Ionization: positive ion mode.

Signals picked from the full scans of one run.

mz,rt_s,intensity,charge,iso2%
510.501,1025,2.3e1,-,-
602.577,1025,2.2e1,-,-
599.536,1025,2.0e1,-,-
182.195,1025,3.7e1,-,-
536.523,1025,3.1e1,-,-
612.637,1025,2.4e1,-,-
570.488,1025,1.8e1,-,-
265.972,1025,1.7e1,-,-
589.549,1026,2.9e1,-,-
547.517,1026,2.3e1,-,-
643.580,1026,2.2e1,-,-
702.702,1026,1.8e1,-,-
331.212,1026,1.8e1,-,-
699.590,1026,1.6e1,-,-
754.709,1026,1.3e1,-,-
149.940,1026,8.1e0,-,-
581.589,1026,3.3e1,-,-
593.576,1027,2.8e1,-,-
684.655,1027,2.6e1,-,-
103.958,1027,2.6e1,-,-
105.960,1027,1.7e1,-,-
136.025,1027,1.0e1,-,-
565.556,1027,3.0e1,-,-
601.554,1027,2.1e1,-,-
215.131,1027,2.1e1,-,-
744.532,1027,1.3e1,-,-
111.020,1027,1.3e1,-,-
658.616,1028,3.5e1,-,-
623.619,1028,3.2e1,-,-
102.091,1028,1.6e1,-,-
548.525,1028,3.1e1,-,-
630.588,1029,3.7e1,-,-
647.633,1029,3.4e1,-,-
645.615,1029,3.0e1,-,-
589.563,1029,2.8e1,-,-
799.698,1029,2.4e1,-,-
265.968,1029,2.2e1,-,-
671.637,1029,2.0e1,-,-
719.660,1029,1.8e1,-,-
519.480,1029,1.1e1,-,-
273.173,1029,3.6e1,-,-
413.283,1029,3.3e1,-,-
657.615,1029,2.2e1,-,-
528.557,1029,1.3e1,-,-
759.715,1029,1.2e1,-,-
644.623,1030,3.2e1,-,-
641.585,1030,2.5e1,-,-
703.687,1030,2.3e1,-,-
585.504,1030,1.7e1,-,-
526.439,1030,1.6e1,-,-
520.493,1030,1.5e1,-,-
676.680,1030,3.3e1,-,-
757.648,1030,7.1e0,-,-
607.600,1031,3.7e1,-,-
664.673,1031,3.4e1,-,-
638.658,1031,3.1e1,-,-
560.526,1031,2.8e1,-,-
523.514,1031,2.2e1,-,-
441.301,1031,3.5e1,-,-
684.212,1031,2.5e1,-,-
124.088,1031,1.7e1,-,-
545.475,1031,1.6e1,-,-
136.030,1031,8.4e0,-,-
644.609,1032,3.5e1,-,-
651.662,1032,2.3e1,-,-
673.632,1032,2.0e1,-,-
112.092,1032,1.9e1,-,-
625.656,1032,1.8e1,-,-
748.724,1032,1.7e1,-,-
628.587,1032,2.6e1,-,-
158.968,1032,2.5e1,-,-
570.470,1032,2.3e1,-,-
713.683,1032,1.6e1,-,-
609.603,1033,3.5e1,-,-
579.569,1033,3.5e1,-,-
535.505,1033,1.9e1,-,-
584.518,1033,1.7e1,-,-
259.155,1033,1.4e1,-,-
149.027,1033,7.1e0,-,-
577.544,1034,3.4e1,-,-
708.710,1034,3.0e1,-,-
613.530,1034,2.3e1,-,-
570.585,1034,1.9e1,-,-
611.590,1034,1.9e1,-,-
740.721,1034,1.8e1,-,-
710.664,1034,1.5e1,-,-
588.555,1034,3.3e1,-,-
661.637,1034,3.1e1,-,-
563.525,1034,3.0e1,-,-
558.497,1034,2.2e1,-,-
532.397,1034,1.2e1,-,-
565.548,1035,3.1e1,-,-
631.596,1035,3.0e1,-,-
625.554,1035,2.0e1,-,-
574.541,1035,2.7e1,-,-
601.551,1035,2.5e1,-,-
511.524,1035,1.2e1,-,-
422.384,1035,1.1e1,-,-
647.635,1036,3.6e1,-,-
599.537,1036,2.4e1,-,-
626.571,1036,2.3e1,-,-
506.465,1036,1.5e1,-,-
550.535,1036,3.7e1,-,-
658.625,1036,3.7e1,-,-
633.620,1036,3.4e1,-,-
676.689,1036,3.0e1,-,-
615.558,1036,2.5e1,-,-
496.489,1036,2.1e1,-,-
724.731,1036,1.4e1,-,-
630.601,1037,3.7e1,-,-
657.595,1037,2.3e1,-,-
621.446,1037,2.2e1,-,-
572.515,1037,1.9e1,-,-
520.491,1037,1.8e1,-,-
559.493,1037,1.8e1,-,-
441.309,1037,2.8e1,-,-
561.521,1037,2.0e1,-,-
173.085,1037,1.2e1,-,-
664.649,1038,3.6e1,-,-
687.618,1038,2.2e1,-,-
399.315,1038,3.4e1,-,-
614.546,1038,3.0e1,-,-
226.954,1038,3.0e1,-,-
533.478,1038,2.0e1,-,-
487.361,1039,3.3e1,-,-
633.609,1039,3.2e1,-,-
623.611,1039,3.1e1,-,-
217.106,1039,2.5e1,-,-
573.505,1039,2.0e1,-,-
547.499,1039,2.0e1,-,-
598.632,1039,1.8e1,-,-
536.524,1039,3.4e1,-,-
575.541,1039,2.2e1,-,-
555.574,1039,1.8e1,-,-
739.683,1039,1.2e1,-,-
443.337,1040,3.1e1,-,-
642.610,1040,2.7e1,-,-
707.685,1040,2.2e1,-,-
517.460,1040,1.1e1,-,-
673.642,1040,2.1e1,-,-
539.560,1040,1.8e1,-,-
486.509,1040,1.3e1,-,-
331.211,1040,9.1e0,-,-
524.524,1041,3.1e1,-,-
706.711,1041,2.9e1,-,-
526.544,1041,2.5e1,-,-
539.539,1041,2.3e1,-,-
677.685,1041,2.3e1,-,-
355.295,1041,2.1e1,-,-
556.584,1041,1.7e1,-,-
465.389,1041,1.3e1,-,-
649.643,1041,3.4e1,-,-
675.660,1041,2.7e1,-,-
534.510,1041,2.5e1,-,-
546.496,1041,2.3e1,-,-
641.569,1041,2.2e1,-,-
525.521,1041,1.7e1,-,-
565.550,1042,3.3e1,-,-
535.507,1042,2.2e1,-,-
507.479,1042,1.4e1,-,-
579.561,1042,3.7e1,-,-
638.644,1042,3.1e1,-,-
560.519,1042,2.6e1,-,-
659.618,1042,2.5e1,-,-
518.476,1042,1.6e1,-,-
821.566,1042,1.1e1,-,-
158.970,1043,2.2e1,-,-
729.652,1043,1.5e1,-,-
680.657,1043,3.8e1,-,-
568.585,1043,3.6e1,-,-
661.662,1043,2.8e1,-,-
732.740,1043,1.7e1,-,-
544.488,1043,1.4e1,-,-
304.975,1043,1.0e1,-,-
112.089,1043,9.9e0,-,-
563.536,1044,2.7e1,-,-
149.027,1044,8.5e0,-,-
648.653,1044,3.8e1,-,-
538.537,1044,3.6e1,-,-
603.571,1044,3.1e1,-,-
217.112,1044,2.5e1,-,-
171.159,1045,1.4e1,-,-
603.556,1045,3.6e1,-,-
182.192,1045,3.4e1,-,-
583.598,1045,2.4e1,-,-
572.515,1045,2.0e1,-,-
709.652,1045,1.2e1,-,-
554.568,1046,3.5e1,-,-
651.653,1046,3.1e1,-,-
625.640,1046,2.7e1,-,-
659.639,1046,2.6e1,-,-
673.633,1046,2.3e1,-,-
691.705,1046,1.6e1,-,-
157.088,1046,7.1e0,-,-
616.580,1046,3.7e1,-,-
576.548,1046,3.2e1,-,-
656.625,1046,3.0e1,-,-
226.957,1046,2.4e1,-,-
507.479,1046,1.5e1,-,-
111.020,1046,1.5e1,-,-
